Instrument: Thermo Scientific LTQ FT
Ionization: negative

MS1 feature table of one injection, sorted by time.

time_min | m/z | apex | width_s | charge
42.03 | 331.117 | 1.4e3 | 16 | -
42.03 | 691.320 | 1.0e3 | 11 | -
42.08 | 1007.510 | 3.2e3 | 14 | -
42.08 | 350.917 | 2.4e3 | 308 | -
42.08 | 945.457 | 1.2e3 | 25 | -
42.08 | 651.364 | 8.2e2 | 98 | -
42.08 | 1131.678 | 7.4e2 | 148 | -
42.12 | 235.926 | 7.3e2 | 75 | -
42.17 | 417.167 | 4.1e3 | 20 | 1
42.17 | 553.228 | 1.4e3 | 20 | -
42.17 | 662.393 | 7.3e2 | 104 | -
42.23 | 569.076 | 2.0e3 | 308 | -
42.23 | 381.132 | 7.9e2 | 265 | -
42.32 | 350.099 | 1.7e3 | 299 | -
42.32 | 445.245 | 1.4e3 | 14 | -
42.32 | 675.325 | 1.2e3 | 11 | -
42.32 | 532.095 | 8.7e2 | 17 | -
42.37 | 312.124 | 7.8e3 | 21 | 1
42.37 | 358.130 | 2.9e3 | 21 | 1
42.37 | 687.325 | 2.3e3 | 11 | -
42.37 | 224.763 | 1.0e3 | 163 | -
42.37 | 661.236 | 9.1e2 | 17 | -
42.42 | 1164.587 | 3.2e3 | 11 | 1
42.42 | 426.118 | 8.1e2 | 18 | -
42.42 | 463.914 | 7.9e2 | 33 | -
42.46 | 597.241 | 1.8e3 | 20 | -
42.51 | 721.275 | 2.7e3 | 14 | 1
42.51 | 287.953 | 1.4e3 | 112 | -
42.51 | 593.055 | 9.4e2 | 221 | -
42.51 | 1149.703 | 8.5e2 | 55 | -
42.56 | 1094.543 | 1.0e4 | 14 | 1
42.56 | 829.323 | 1.6e3 | 309 | -
42.56 | 1162.532 | 1.5e3 | 11 | -
42.56 | 290.944 | 1.5e3 | 295 | -
42.60 | 1007.511 | 5.1e3 | 14 | 1
42.60 | 491.287 | 1.8e3 | 19 | -
42.65 | 795.372 | 1.2e3 | 295 | 1
42.65 | 422.925 | 1.2e3 | 297 | -
42.70 | 180.973 | 1.2e3 | 88 | -
42.70 | 687.579 | 9.5e2 | 71 | -
